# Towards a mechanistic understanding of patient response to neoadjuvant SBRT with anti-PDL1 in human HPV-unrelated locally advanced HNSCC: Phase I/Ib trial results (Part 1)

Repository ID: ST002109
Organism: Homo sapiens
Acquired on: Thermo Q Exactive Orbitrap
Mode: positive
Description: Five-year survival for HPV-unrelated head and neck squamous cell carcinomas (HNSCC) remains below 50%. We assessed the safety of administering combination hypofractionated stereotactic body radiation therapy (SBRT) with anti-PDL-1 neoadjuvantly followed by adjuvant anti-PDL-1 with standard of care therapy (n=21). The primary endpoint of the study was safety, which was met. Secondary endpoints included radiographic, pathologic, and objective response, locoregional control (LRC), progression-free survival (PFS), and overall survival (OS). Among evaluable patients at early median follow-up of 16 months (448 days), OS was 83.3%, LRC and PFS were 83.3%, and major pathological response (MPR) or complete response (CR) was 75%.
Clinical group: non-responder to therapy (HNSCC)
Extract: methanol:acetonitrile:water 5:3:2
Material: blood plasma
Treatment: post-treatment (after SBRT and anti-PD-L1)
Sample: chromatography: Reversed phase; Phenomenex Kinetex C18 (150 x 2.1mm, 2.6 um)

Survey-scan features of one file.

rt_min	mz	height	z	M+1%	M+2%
3.43	178.080	2.5e4	-	-	-
3.43	134.045	2.4e4	-	-	-
3.43	208.155	2.4e4	-	-	-
3.43	194.104	2.2e4	-	-	-
3.43	168.096	2.1e4	-	-	-
3.43	71.025	2.1e4	-	-	-
3.43	253.216	2.1e4	-	-	-
3.43	160.080	1.9e4	-	-	-
3.44	84.058	2.9e5	-	-	-
3.44	73.040	1.5e5	-	-	-
3.44	310.310	1.4e5	-	-	-
3.44	178.085	1.3e5	-	-	-
3.44	142.097	8.8e4	-	-	-
3.44	373.097	8.5e4	-	-	-
3.44	126.079	5.2e4	-	-	-
3.44	116.058	5.2e4	-	-	-
3.44	97.053	4.0e4	-	-	-
3.44	116.046	3.9e4	-	-	-
3.44	85.068	3.9e4	-	-	-
3.44	594.157	3.8e4	-	-	-
3.44	186.087	3.8e4	-	-	-
3.44	169.108	3.0e4	-	-	-
3.44	128.107	2.7e4	-	-	-
3.44	264.090	2.6e4	-	-	-
3.44	203.112	2.5e4	-	-	-
3.44	132.066	2.0e4	-	-	-
3.44	150.102	1.7e5	-	-	-
3.44	369.351	1.3e5	-	-	-
3.44	762.590	6.0e4	-	-	-
3.44	788.607	5.4e4	-	-	-
3.44	142.134	4.9e4	-	-	-
3.44	169.145	4.8e4	-	-	-
3.44	227.154	4.0e4	-	-	-
3.44	209.103	4.0e4	-	-	-
3.44	217.104	3.3e4	-	-	-
3.44	234.098	3.2e4	-	-	-
3.44	235.092	3.1e4	-	-	-
3.44	124.059	2.9e4	-	-	-
3.44	208.957	2.7e4	-	-	-
3.44	796.579	2.4e4	-	-	-
3.44	103.956	2.3e4	-	-	-
3.44	206.067	2.2e4	-	-	-
3.45	236.114	2.0e4	-	-	-
3.46	194.140	5.6e4	-	-	-
3.46	180.124	4.1e4	-	-	-
3.46	86.084	3.9e4	-	-	-
3.46	137.107	3.6e4	-	-	-
3.47	167.930	4.3e4	-	-	-
3.47	123.069	2.5e4	-	-	-
3.47	254.247	3.5e4	-	-	-
3.48	102.075	1.2e5	-	-	-
3.48	85.029	3.8e4	-	-	-
3.48	171.076	3.8e4	-	-	-
3.48	108.045	2.8e4	-	-	-
3.48	159.113	2.6e4	-	-	-
3.48	109.102	2.1e4	-	-	-
3.48	134.045	2.0e4	-	-	-
3.49	139.074	3.0e5	-	-	-
3.49	94.053	3.0e5	-	-	-
3.49	112.063	2.9e5	-	-	-
3.49	153.090	2.7e5	1	10	-
3.49	82.053	2.5e5	-	-	-
3.49	109.040	1.2e5	-	-	-
3.49	114.055	6.3e4	-	-	-
3.49	66.035	4.7e4	-	-	-
3.49	142.110	4.4e4	-	-	-
3.49	83.037	3.8e4	-	-	-
3.49	250.093	2.4e4	-	-	-
3.49	118.040	2.4e4	-	-	-
3.49	157.097	2.3e4	-	-	-
3.50	104.107	3.3e5	-	-	-
3.50	105.043	2.5e5	-	-	-
3.50	206.140	3.3e4	-	-	-
3.50	173.078	3.2e4	-	-	-
3.50	108.081	2.5e4	-	-	-
3.50	269.211	2.1e4	-	-	-
3.51	149.095	1.1e5	-	-	-
3.51	190.071	1.0e5	-	-	-
3.51	136.022	5.7e4	-	-	-
3.51	75.064	5.0e4	-	-	-
3.51	128.071	4.8e4	-	-	-
3.51	241.119	4.5e4	-	-	-
3.51	178.072	3.5e4	-	-	-
3.51	119.047	2.7e4	-	-	-
3.51	86.074	2.4e4	-	-	-
3.51	158.071	2.3e4	-	-	-
3.52	93.045	1.2e5	-	-	-
3.52	787.603	1.0e5	-	-	-
3.52	178.108	8.2e4	-	-	-
3.52	181.145	3.7e4	-	-	-
3.52	850.249	3.3e4	-	-	-
3.52	298.082	2.2e4	-	-	-
3.52	810.591	2.1e4	-	-	-
3.52	281.164	1.8e4	-	-	-
3.52	144.077	3.6e4	-	-	-
3.52	96.081	2.7e4	-	-	-
3.52	668.175	2.5e4	-	-	-
3.52	75.101	2.4e4	-	-	-
3.53	176.105	2.1e5	-	-	-
3.53	85.053	2.5e4	-	-	-
